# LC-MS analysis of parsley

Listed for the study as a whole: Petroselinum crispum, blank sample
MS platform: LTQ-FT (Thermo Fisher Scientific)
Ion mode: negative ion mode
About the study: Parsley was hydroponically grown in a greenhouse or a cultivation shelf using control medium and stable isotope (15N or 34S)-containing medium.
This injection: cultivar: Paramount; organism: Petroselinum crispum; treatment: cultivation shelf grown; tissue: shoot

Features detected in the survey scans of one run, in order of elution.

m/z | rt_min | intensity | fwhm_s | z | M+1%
437.2139 | 29.95 | 2.8e4 | 12 | 1 | 19
727.1928 | 29.99 | 9.8e4 | 23 | 1 | 30
391.1609 | 29.99 | 4.6e4 | 36 | - | -
395.1919 | 29.99 | 2.3e4 | 10 | - | -
337.1503 | 30.06 | 3.0e4 | 25 | 1 | 19
449.1665 | 30.06 | 2.8e4 | 15 | 1 | 18
773.2173 | 30.09 | 1.0e5 | 11 | 1 | 30
341.0910 | 30.09 | 9.4e4 | 13 | 1 | 12
711.2350 | 30.09 | 6.0e4 | 15 | 1 | 33
565.1409 | 30.09 | 5.5e4 | 15 | - | -
494.1151 | 30.09 | 3.1e4 | 15 | 1 | 19
863.2457 | 30.13 | 1.2e5 | 13 | 1 | 38
501.2189 | 30.13 | 2.3e4 | 29 | 1 | 23
467.0961 | 30.13 | 2.1e4 | 15 | 1 | 20
507.2083 | 30.20 | 4.8e4 | 15 | 1 | 27
533.1510 | 30.27 | 5.8e4 | 14 | 1 | 19
907.2724 | 30.31 | 2.8e4 | 12 | 1 | 41
469.1926 | 30.34 | 2.6e4 | 12 | 1 | 23
521.1511 | 30.37 | 3.2e4 | 16 | 1 | 21
951.2983 | 30.37 | 2.7e4 | 12 | 1 | 48
477.1613 | 30.37 | 2.1e4 | 14 | - | -
395.1921 | 30.41 | 9.7e4 | 14 | 1 | 17
839.3184 | 30.41 | 4.2e4 | 12 | 1 | 38
525.2188 | 30.41 | 3.0e4 | 12 | 1 | 21
523.2034 | 30.47 | 2.8e4 | 46 | 1 | 25
753.2493 | 30.51 | 3.4e4 | 10 | 1 | 23
775.3239 | 30.54 | 9.8e4 | 13 | 1 | 32
329.0879 | 30.58 | 2.5e4 | 19 | - | -
545.1726 | 30.62 | 8.1e4 | 34 | - | -
899.3032 | 30.62 | 7.2e4 | 11 | 1 | 37
413.1545 | 30.62 | 4.9e4 | 15 | - | -
1235.4713 | 30.62 | 2.8e4 | 11 | 1 | 55
757.3139 | 30.62 | 2.2e4 | 32 | 1 | 31
893.2922 | 30.65 | 1.0e5 | 15 | 1 | 34
301.0564 | 30.65 | 7.8e4 | 19 | 1 | 13
533.1512 | 30.65 | 3.8e4 | 13 | 1 | 24
713.2149 | 30.65 | 3.3e4 | 13 | 1 | 33
593.2299 | 30.65 | 2.7e4 | 15 | - | -
457.1927 | 30.69 | 1.2e5 | 13 | 1 | 21
843.3136 | 30.69 | 4.3e4 | 15 | 1 | 36
725.2512 | 30.69 | 3.7e4 | 15 | 1 | 40
481.1351 | 30.69 | 2.3e4 | 12 | - | -
527.1408 | 30.73 | 6.9e4 | 19 | 1 | 25
521.1514 | 30.73 | 2.3e4 | 12 | - | -
477.1614 | 30.73 | 2.3e4 | 12 | - | -
779.3191 | 30.82 | 9.8e4 | 12 | 1 | 30
413.1664 | 30.82 | 9.8e4 | 15 | 1 | 19
707.2981 | 30.86 | 1.1e5 | 17 | 1 | 28
253.0929 | 30.90 | 5.0e4 | 11 | - | -
815.3545 | 30.90 | 2.3e4 | 19 | 1 | 52
741.2462 | 30.93 | 1.2e5 | 13 | 1 | 32
873.2869 | 30.93 | 6.6e4 | 13 | 1 | 41
861.2643 | 30.93 | 4.7e4 | 15 | 1 | 31
474.1464 | 30.93 | 2.9e4 | 15 | - | -
1235.4711 | 30.93 | 2.8e4 | 11 | 1 | 50
447.1276 | 30.93 | 2.3e4 | 17 | - | -
705.2822 | 30.93 | 2.2e4 | 15 | 1 | 21
375.0932 | 30.97 | 5.0e4 | 17 | 1 | 17
648.2145 | 30.97 | 4.1e4 | 13 | 1 | 29
329.0878 | 30.97 | 2.6e4 | 15 | - | -
253.0929 | 31.04 | 5.2e4 | 17 | - | -
427.1819 | 31.04 | 3.9e4 | 13 | 1 | 16
527.1406 | 31.11 | 1.2e5 | 14 | 1 | 27
359.0983 | 31.11 | 2.2e4 | 17 | - | -
301.0564 | 31.15 | 7.4e4 | 17 | - | -
449.2028 | 31.15 | 6.1e4 | 14 | 1 | 24
481.1353 | 31.15 | 4.3e4 | 10 | 1 | 17
469.1562 | 31.15 | 3.8e4 | 15 | 1 | 17
439.1456 | 31.21 | 2.8e4 | 13 | 1 | 21
461.1298 | 31.25 | 7.0e4 | 13 | 1 | 17
253.0929 | 31.33 | 4.8e4 | 33 | - | -
615.2138 | 31.37 | 5.7e4 | 12 | 1 | 22
699.2347 | 31.41 | 2.7e4 | 16 | 1 | 30
409.1713 | 31.45 | 5.2e4 | 21 | 1 | 15
621.1669 | 31.45 | 4.8e4 | 14 | 1 | 23
437.1298 | 31.48 | 1.2e5 | 16 | 1 | 17
391.1245 | 31.48 | 2.4e4 | 16 | 1 | 21
403.1246 | 31.48 | 2.2e4 | 16 | 1 | 16
505.1564 | 31.52 | 2.2e4 | 16 | 1 | 19
563.1253 | 31.64 | 2.1e4 | 14 | 1 | 26
523.2032 | 31.68 | 4.9e4 | 21 | 1 | 25
615.2139 | 31.68 | 4.4e4 | 14 | 1 | 28
659.2400 | 31.68 | 3.9e4 | 12 | 1 | 26
653.2659 | 31.72 | 4.9e4 | 17 | 1 | 31
475.1092 | 31.72 | 4.3e4 | 14 | 1 | 19
373.1138 | 31.72 | 3.1e4 | 33 | 1 | 19
673.2558 | 31.72 | 2.3e4 | 14 | 1 | 33
411.1507 | 31.80 | 1.1e5 | 14 | 1 | 15
469.1562 | 31.80 | 2.8e4 | 17 | 1 | 19
365.1452 | 31.80 | 2.3e4 | 17 | 1 | 14
627.1564 | 31.84 | 7.1e4 | 28 | - | -
377.1817 | 31.84 | 2.2e4 | 19 | 1 | 19
507.2083 | 31.88 | 6.8e4 | 14 | 1 | 19
449.1664 | 31.91 | 6.5e4 | 34 | 1 | 20
550.1934 | 31.95 | 2.3e4 | 14 | 1 | 31
483.1357 | 31.95 | 2.1e4 | 14 | - | -
351.1295 | 31.99 | 7.7e4 | 32 | 1 | 15
381.1322 | 31.99 | 3.1e4 | 14 | 1 | 15
547.1307 | 31.99 | 2.7e4 | 13 | 1 | 22
408.1510 | 32.02 | 3.1e4 | 18 | 1 | 18
